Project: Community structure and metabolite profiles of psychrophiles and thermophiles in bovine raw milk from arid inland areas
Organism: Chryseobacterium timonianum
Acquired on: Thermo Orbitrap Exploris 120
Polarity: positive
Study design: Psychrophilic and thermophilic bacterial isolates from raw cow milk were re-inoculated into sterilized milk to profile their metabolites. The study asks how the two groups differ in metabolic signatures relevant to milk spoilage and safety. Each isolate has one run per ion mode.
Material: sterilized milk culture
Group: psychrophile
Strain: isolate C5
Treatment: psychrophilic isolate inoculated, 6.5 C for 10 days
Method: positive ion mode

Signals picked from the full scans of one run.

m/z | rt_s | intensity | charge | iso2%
489.3592 | 372 | 1.3e5 | - | -
835.5261 | 372 | 1.2e5 | - | -
487.2995 | 372 | 1.0e5 | - | -
430.2599 | 372 | 8.9e4 | - | -
186.1857 | 372 | 8.3e4 | - | -
512.4170 | 372 | 8.1e4 | - | -
471.3480 | 372 | 6.7e4 | - | -
817.6529 | 372 | 6.6e4 | - | -
703.5764 | 372 | 1.7e5 | - | -
298.3115 | 372 | 1.4e5 | - | -
112.0210 | 372 | 1.0e5 | - | -
205.1594 | 372 | 8.9e4 | - | -
281.2482 | 372 | 8.0e4 | - | -
851.6059 | 372 | 7.8e4 | - | -
540.9041 | 372 | 7.8e4 | - | -
414.3965 | 372 | 6.2e4 | - | -
332.3180 | 372 | 4.8e4 | - | -
334.2755 | 372 | 1.6e5 | - | -
802.6895 | 372 | 1.3e5 | - | -
178.9912 | 372 | 9.5e4 | - | -
407.8484 | 373 | 1.8e5 | - | -
552.3966 | 373 | 1.6e5 | - | -
669.4706 | 373 | 1.2e5 | - | -
401.3467 | 373 | 9.6e4 | - | -
100.1736 | 373 | 6.0e4 | - | -
787.6707 | 373 | 3.9e5 | - | -
424.3781 | 373 | 3.4e5 | - | -
386.3274 | 373 | 3.2e5 | 1 | -
309.3275 | 373 | 1.6e5 | - | -
298.3477 | 373 | 1.1e5 | - | -
556.4436 | 373 | 9.7e4 | - | -
385.3495 | 373 | 8.6e4 | - | -
741.0281 | 373 | 7.8e4 | - | -
242.2851 | 373 | 6.6e4 | - | -
125.0843 | 373 | 6.4e4 | - | -
657.6229 | 373 | 5.9e4 | - | -
398.3419 | 373 | 3.9e5 | - | -
834.5229 | 373 | 3.2e5 | - | -
385.3340 | 373 | 2.6e5 | 2 | -
413.3792 | 373 | 2.1e5 | - | -
341.3520 | 373 | 1.6e5 | - | -
457.2235 | 373 | 1.4e5 | - | -
771.5163 | 373 | 1.1e5 | - | -
475.3461 | 373 | 9.8e4 | - | -
213.1141 | 373 | 9.7e4 | - | -
593.9454 | 373 | 6.3e4 | - | -
668.9687 | 374 | 1.4e5 | - | -
742.0151 | 374 | 1.2e5 | - | -
835.6676 | 374 | 7.7e4 | - | -
331.9175 | 374 | 7.5e4 | - | -
740.5245 | 374 | 2.1e5 | - | -
573.9085 | 374 | 1.5e5 | - | -
251.1500 | 374 | 1.5e5 | - | -
392.8437 | 374 | 1.2e5 | - | -
746.3820 | 374 | 1.1e5 | - | -
517.2211 | 374 | 1.0e5 | - | -
589.5206 | 374 | 1.0e5 | - | -
772.5864 | 374 | 8.8e4 | - | -
251.2012 | 374 | 4.4e5 | - | -
855.5017 | 374 | 3.8e5 | - | -
269.2120 | 374 | 3.2e5 | - | -
438.2291 | 374 | 2.3e5 | - | -
549.9193 | 374 | 1.8e5 | - | -
788.6734 | 374 | 1.7e5 | - | -
481.2210 | 374 | 1.6e5 | - | -
289.2170 | 374 | 1.5e5 | - | -
704.5229 | 374 | 1.4e5 | - | -
293.1366 | 374 | 1.4e5 | - | -
105.0338 | 374 | 9.9e4 | - | -
690.9821 | 374 | 9.9e4 | - | -
715.4299 | 374 | 9.3e4 | - | -
441.2288 | 374 | 3.2e5 | 1 | -
392.2559 | 374 | 1.3e5 | - | -
383.1861 | 374 | 9.1e4 | - | -
291.1945 | 374 | 8.8e4 | - | -
267.1959 | 374 | 8.8e4 | - | -
258.2797 | 374 | 8.4e4 | - | -
396.3467 | 374 | 6.7e4 | - | -
305.2103 | 374 | 6.3e4 | - | -
112.0208 | 374 | 5.8e4 | - | -
145.0500 | 374 | 5.6e4 | - | -
399.3485 | 375 | 2.0e5 | - | -
127.1121 | 375 | 1.9e5 | - | -
414.2399 | 375 | 1.2e5 | - | -
114.0665 | 375 | 1.1e5 | - | -
369.1834 | 375 | 1.1e5 | - | -
817.6531 | 375 | 1.0e5 | - | -
456.8349 | 375 | 9.9e4 | - | -
339.3730 | 375 | 9.8e4 | - | -
764.0282 | 375 | 8.8e4 | - | -
639.3177 | 375 | 6.8e4 | - | -
226.9521 | 375 | 5.9e4 | - | -
240.2328 | 375 | 5.3e4 | - | -
250.1798 | 375 | 2.9e5 | - | -
850.5464 | 375 | 2.8e5 | - | -
398.8433 | 375 | 2.4e5 | - | -
328.2260 | 375 | 2.2e5 | - | -
976.7914 | 375 | 2.0e5 | 1 | -
433.3302 | 375 | 1.9e5 | - | -
111.1171 | 375 | 1.8e5 | - | -
571.4311 | 375 | 1.6e5 | - | -
351.3014 | 375 | 1.5e5 | - | -
342.3162 | 375 | 1.2e5 | - | -
199.1811 | 375 | 1.2e5 | - | -
235.1699 | 375 | 7.1e4 | - | -
313.2383 | 375 | 6.8e4 | - | -
554.3737 | 375 | 6.1e4 | - | -
209.1542 | 375 | 3.1e5 | - | -
316.2256 | 375 | 1.3e5 | - | -
303.3055 | 375 | 1.1e5 | - | -
883.3600 | 375 | 1.1e5 | - | -
689.0055 | 375 | 9.5e4 | - | -
546.1583 | 375 | 8.8e4 | - | -
633.3055 | 375 | 7.2e4 | - | -
230.2486 | 375 | 7.0e4 | - | -
109.1014 | 375 | 6.1e4 | - | -
302.2697 | 376 | 4.2e5 | 1 | -
270.1496 | 376 | 1.3e5 | - | -
359.2420 | 376 | 1.3e5 | - | -
529.4633 | 376 | 1.1e5 | - | -
343.2866 | 376 | 1.0e5 | - | -
294.2433 | 376 | 9.4e4 | - | -
123.0920 | 376 | 7.9e4 | - | -
859.5349 | 376 | 7.1e4 | - | -
145.9859 | 376 | 6.9e4 | - | -
254.2487 | 376 | 6.6e4 | - | -
113.0170 | 376 | 6.4e4 | - | -
414.3820 | 376 | 6.4e4 | - | -
354.2859 | 376 | 3.1e5 | 1 | -
450.1923 | 376 | 1.7e5 | - | -
322.3194 | 376 | 1.6e5 | - | -
471.2024 | 376 | 1.3e5 | - | -
547.1657 | 376 | 1.1e5 | - | -
571.9321 | 376 | 1.0e5 | - | -
448.1009 | 376 | 7.9e4 | - | -
528.4086 | 376 | 7.1e4 | - | -
701.5608 | 376 | 5.5e4 | - | -
456.4426 | 376 | 3.0e5 | 1 | -
427.2120 | 376 | 2.2e5 | - | -
182.9624 | 376 | 1.2e5 | - | -
475.3460 | 376 | 9.0e4 | - | -
430.0897 | 376 | 7.1e4 | - | -
321.2429 | 376 | 6.7e4 | - | -
577.4211 | 376 | 5.3e4 | - | -
423.1812 | 377 | 2.9e5 | - | -
386.3646 | 377 | 1.9e5 | - | -
369.3528 | 377 | 1.1e5 | - | -
339.3189 | 377 | 9.4e4 | - | -
594.1606 | 377 | 9.0e4 | - | -
113.0964 | 377 | 3.5e5 | - | -
115.0756 | 377 | 2.0e5 | - | -
129.0913 | 377 | 1.3e5 | - | -
131.5338 | 377 | 9.4e4 | - | -
258.2434 | 377 | 9.0e4 | - | -
478.8483 | 377 | 8.2e4 | - | -
125.0843 | 377 | 7.2e4 | - | -
268.2647 | 377 | 7.1e4 | - | -
532.3580 | 377 | 1.9e5 | 1 | -
354.9332 | 377 | 1.2e5 | - | -
342.3376 | 377 | 4.4e5 | 1 | -
856.5054 | 377 | 1.8e5 | - | -
320.2573 | 377 | 1.7e5 | - | -
468.4428 | 377 | 1.5e5 | - | -
380.3901 | 377 | 1.2e5 | - | -
440.3188 | 377 | 8.5e4 | - | -
418.3366 | 377 | 7.9e4 | - | -
311.1679 | 377 | 7.5e4 | - | -
719.0160 | 377 | 7.2e4 | - | -
338.3643 | 378 | 3.7e5 | - | -
407.3472 | 378 | 2.5e5 | - | -
263.2376 | 378 | 1.1e5 | - | -
399.8508 | 378 | 9.8e4 | - | -
851.6095 | 378 | 7.2e4 | - | -
145.0499 | 378 | 7.0e4 | - | -
791.6374 | 378 | 6.9e4 | - | -
712.4915 | 378 | 6.9e4 | - | -
441.1918 | 378 | 6.3e4 | - | -
700.5583 | 378 | 5.9e4 | - | -
845.5443 | 378 | 5.8e4 | - | -
840.5897 | 378 | 5.7e4 | - | -
319.2269 | 378 | 5.7e4 | - | -
666.4626 | 378 | 5.5e4 | - | -
879.7027 | 378 | 6.7e4 | - | -
351.2538 | 378 | 2.1e5 | - | -
429.0903 | 378 | 1.8e5 | - | -
410.0667 | 378 | 1.8e5 | - | -
197.1542 | 378 | 1.6e5 | - | -
369.2649 | 378 | 1.6e5 | - | -
414.3224 | 378 | 1.2e5 | - | -
407.3685 | 378 | 1.1e5 | - | -
426.3826 | 378 | 1.1e5 | - | -
389.2337 | 378 | 9.8e4 | - | -
564.4640 | 378 | 8.2e4 | - | -
362.2684 | 378 | 7.9e4 | - | -
326.3791 | 378 | 7.3e4 | - | -
229.1437 | 378 | 6.7e4 | - | -
369.2070 | 378 | 6.7e4 | - | -
877.4825 | 378 | 5.6e4 | - | -
340.2856 | 379 | 2.0e5 | - | -
328.3583 | 379 | 8.6e4 | - | -
273.2546 | 379 | 8.6e4 | - | -
523.4737 | 379 | 7.2e4 | - | -
857.5077 | 379 | 5.9e4 | - | -
390.2990 | 379 | 5.6e4 | - | -
577.1777 | 379 | 2.4e5 | 1 | -
416.2810 | 379 | 1.1e5 | - | -
191.1800 | 379 | 9.9e4 | - | -
708.3979 | 379 | 9.0e4 | - | -
408.3530 | 379 | 8.4e4 | - | -
817.6535 | 379 | 8.3e4 | - | -
482.4068 | 379 | 7.1e4 | - | -
104.1073 | 379 | 7.0e4 | - | -
411.3630 | 379 | 5.8e4 | - | -
541.1221 | 379 | 5.3e4 | - | -
535.4011 | 379 | 9.0e4 | - | -
385.1799 | 379 | 8.3e4 | - | -
689.0055 | 379 | 5.4e4 | - | -
255.2326 | 379 | 3.4e5 | 1 | -
332.2234 | 379 | 1.2e5 | - | -
601.5182 | 379 | 1.2e5 | - | -
533.2526 | 379 | 9.0e4 | - | -
408.3098 | 379 | 7.4e4 | - | -
144.9862 | 379 | 5.4e4 | - | -
815.6993 | 380 | 3.7e5 | 1 | -
425.3796 | 380 | 3.1e5 | - | -
177.1642 | 380 | 1.9e5 | - | -
342.3741 | 380 | 1.5e5 | - | -
237.2220 | 380 | 1.3e5 | - | -
443.2078 | 380 | 8.0e4 | - | -
473.2176 | 380 | 7.8e4 | - | -
258.2799 | 380 | 7.5e4 | - | -
408.3712 | 380 | 7.5e4 | - | -
193.1593 | 380 | 6.1e4 | - | -
302.1120 | 380 | 4.2e5 | - | -
262.1810 | 380 | 1.9e5 | - | -
666.5090 | 380 | 1.2e5 | - | -
666.9922 | 380 | 1.2e5 | - | -
690.9819 | 380 | 9.1e4 | - | -
908.4698 | 380 | 8.4e4 | - | -
400.3797 | 380 | 8.3e4 | - | -
306.2803 | 380 | 8.3e4 | - | -
113.0170 | 380 | 7.2e4 | - | -
385.3492 | 380 | 6.4e4 | - | -
873.5581 | 380 | 1.7e5 | 1 | -
430.3902 | 380 | 1.7e5 | - | -
444.1800 | 380 | 1.5e5 | - | -
443.3895 | 380 | 1.0e5 | - | -
727.4668 | 380 | 1.0e5 | - | -
732.5547 | 380 | 8.9e4 | - | -
415.2128 | 380 | 6.4e4 | - | -
584.4533 | 381 | 2.1e5 | 1 | -
381.2071 | 381 | 1.1e5 | - | -
422.1981 | 381 | 1.1e5 | - | -
419.1842 | 381 | 2.8e5 | - | -
549.4170 | 381 | 2.4e5 | 1 | -
969.3970 | 381 | 1.2e5 | - | -
442.2600 | 381 | 1.2e5 | - | -
749.5358 | 381 | 1.1e5 | - | -
401.3470 | 381 | 7.8e4 | - | -
579.5286 | 381 | 6.6e4 | - | -
414.3821 | 381 | 6.5e4 | - | -
394.4052 | 381 | 2.3e5 | - | -
617.3103 | 381 | 1.9e5 | 1 | -
414.2292 | 381 | 1.8e5 | - | -
559.5184 | 381 | 9.7e4 | - | -
360.3638 | 381 | 9.4e4 | - | -
837.7026 | 381 | 9.0e4 | - | -
721.4742 | 381 | 8.6e4 | - | -
425.2157 | 381 | 8.3e4 | - | -
577.0865 | 381 | 7.7e4 | - | -
688.2020 | 381 | 7.6e4 | - | -
606.4364 | 381 | 7.0e4 | - | -
857.5068 | 381 | 6.1e4 | - | -
251.1284 | 381 | 5.6e4 | - | -
584.3365 | 381 | 4.3e5 | 1 | -
327.0794 | 381 | 3.7e5 | 1 | -
501.3021 | 381 | 1.0e5 | - | -
237.6614 | 381 | 8.4e4 | - | -
712.4926 | 381 | 6.9e4 | - | -
244.1916 | 381 | 5.9e4 | - | -
416.3750 | 382 | 1.6e5 | - | -
191.1437 | 382 | 1.5e5 | - | -
696.5025 | 382 | 1.3e5 | - | -
291.0095 | 382 | 1.1e5 | - | -
656.5322 | 382 | 1.0e5 | - | -
323.1474 | 382 | 6.3e4 | - | -
427.2522 | 382 | 6.2e4 | - | -
844.3137 | 382 | 2.8e5 | 1 | -
468.3133 | 382 | 1.0e5 | - | -
131.5338 | 382 | 8.6e4 | - | -
359.2224 | 382 | 8.1e4 | - | -
189.0915 | 382 | 7.1e4 | - | -
385.1656 | 382 | 1.4e5 | - | -
698.9789 | 382 | 1.1e5 | - | -
316.2854 | 382 | 1.1e5 | - | -
824.6550 | 382 | 1.1e5 | - | -
953.5421 | 382 | 9.5e4 | - | -
946.7795 | 382 | 8.8e4 | - | -
272.2594 | 382 | 8.4e4 | - | -
528.4087 | 382 | 8.2e4 | - | -
541.1222 | 382 | 8.2e4 | - | -
368.2229 | 382 | 6.7e4 | - | -
506.2764 | 383 | 2.9e5 | 1 | -
241.1782 | 383 | 1.9e5 | - | -
438.3789 | 383 | 1.9e5 | - | -
219.1962 | 383 | 1.6e5 | - | -
452.4118 | 383 | 1.6e5 | - | -
846.6536 | 383 | 1.2e5 | - | -
571.9322 | 383 | 9.5e4 | - | -
623.3056 | 383 | 9.4e4 | - | -
215.1260 | 383 | 9.2e4 | - | -
702.5084 | 383 | 7.9e4 | - | -
812.6177 | 383 | 7.6e4 | - | -
475.3466 | 383 | 7.6e4 | - | -
704.5804 | 383 | 6.1e4 | - | -
251.1648 | 383 | 2.7e5 | - | -
622.3754 | 383 | 1.7e5 | - | -
395.1862 | 383 | 1.3e5 | - | -
316.9886 | 383 | 1.2e5 | - | -
219.1385 | 383 | 9.6e4 | - | -
457.2235 | 383 | 8.4e4 | - | -
223.1699 | 383 | 7.9e4 | - | -
125.0843 | 383 | 6.8e4 | - | -
318.9859 | 383 | 6.5e4 | - | -
527.4044 | 383 | 2.7e5 | - | -
397.3445 | 383 | 2.2e5 | - | -
340.3943 | 383 | 1.5e5 | - | -
277.1834 | 383 | 8.9e4 | - | -
443.3356 | 383 | 7.5e4 | - | -
717.4460 | 383 | 6.6e4 | - | -
296.2954 | 383 | 2.3e5 | - | -
518.8909 | 383 | 1.1e5 | - | -
697.0035 | 383 | 1.0e5 | - | -
769.5559 | 383 | 9.1e4 | - | -
771.5166 | 383 | 7.4e4 | - | -
313.2381 | 383 | 6.6e4 | - | -
421.3416 | 384 | 3.2e5 | - | -
679.4382 | 384 | 1.6e5 | - | -
535.3551 | 384 | 8.7e4 | - | -
448.1013 | 384 | 7.7e4 | - | -
301.0762 | 384 | 7.6e4 | - | -
510.3467 | 384 | 6.2e4 | - | -
761.5511 | 384 | 1.1e5 | - | -
487.0932 | 384 | 1.0e5 | - | -
223.0644 | 384 | 8.3e4 | - | -
642.1124 | 384 | 7.7e4 | 3 | -
736.4561 | 384 | 2.4e5 | - | -
410.0892 | 384 | 2.3e5 | - | -
192.0846 | 384 | 1.8e5 | - | -
332.2597 | 385 | 3.3e5 | - | -
801.6871 | 385 | 2.5e5 | - | -
447.1004 | 385 | 1.9e5 | - | -
356.3899 | 385 | 1.8e5 | - | -
396.4213 | 385 | 1.0e5 | - | -
123.0920 | 385 | 9.7e4 | - | -
564.3979 | 385 | 9.3e4 | - | -
238.2172 | 385 | 9.1e4 | - | -
715.4300 | 385 | 9.0e4 | - | -
680.4448 | 385 | 8.7e4 | - | -
593.7480 | 385 | 8.4e4 | - | -
579.5285 | 385 | 8.3e4 | - | -
591.9383 | 385 | 7.1e4 | - | -
831.5441 | 385 | 6.8e4 | - | -
201.1644 | 385 | 2.4e5 | - | -
676.5001 | 385 | 1.9e5 | - | -
700.4998 | 385 | 1.6e5 | - | -
430.2002 | 385 | 1.2e5 | - | -
635.9645 | 385 | 1.1e5 | - | -
764.0286 | 385 | 1.1e5 | - | -
578.7381 | 385 | 9.8e4 | - | -
676.9663 | 385 | 9.0e4 | - | -
657.4563 | 385 | 8.0e4 | - | -
859.5359 | 385 | 6.6e4 | - | -
758.5686 | 385 | 3.3e5 | - | -
400.3797 | 385 | 2.9e5 | - | -
551.8952 | 385 | 2.0e5 | - | -
408.2178 | 385 | 2.0e5 | - | -
224.9891 | 385 | 1.1e5 | - | -
717.4464 | 385 | 9.9e4 | - | -
422.3455 | 385 | 9.8e4 | - | -
445.3692 | 385 | 7.7e4 | - | -
318.2415 | 386 | 3.9e5 | 1 | -
251.2014 | 386 | 1.4e5 | - | -
397.2023 | 386 | 1.4e5 | - | -
737.4601 | 386 | 1.1e5 | - | -
350.3429 | 386 | 9.0e4 | - | -
371.3169 | 386 | 8.8e4 | - | -
181.1592 | 386 | 6.9e4 | - | -
267.1728 | 386 | 2.1e5 | - | -
269.2120 | 386 | 1.2e5 | - | -
579.0724 | 386 | 8.7e4 | - | -
468.3854 | 386 | 4.0e5 | 1 | -
369.2184 | 386 | 9.3e4 | - | -
293.2122 | 386 | 7.1e4 | - | -
352.1918 | 386 | 2.7e5 | 1 | -
374.1738 | 386 | 2.5e5 | - | -
330.0992 | 386 | 2.4e5 | - | -
397.2498 | 386 | 1.7e5 | - | -
598.3987 | 386 | 1.6e5 | - | -
439.3221 | 386 | 1.4e5 | - | -
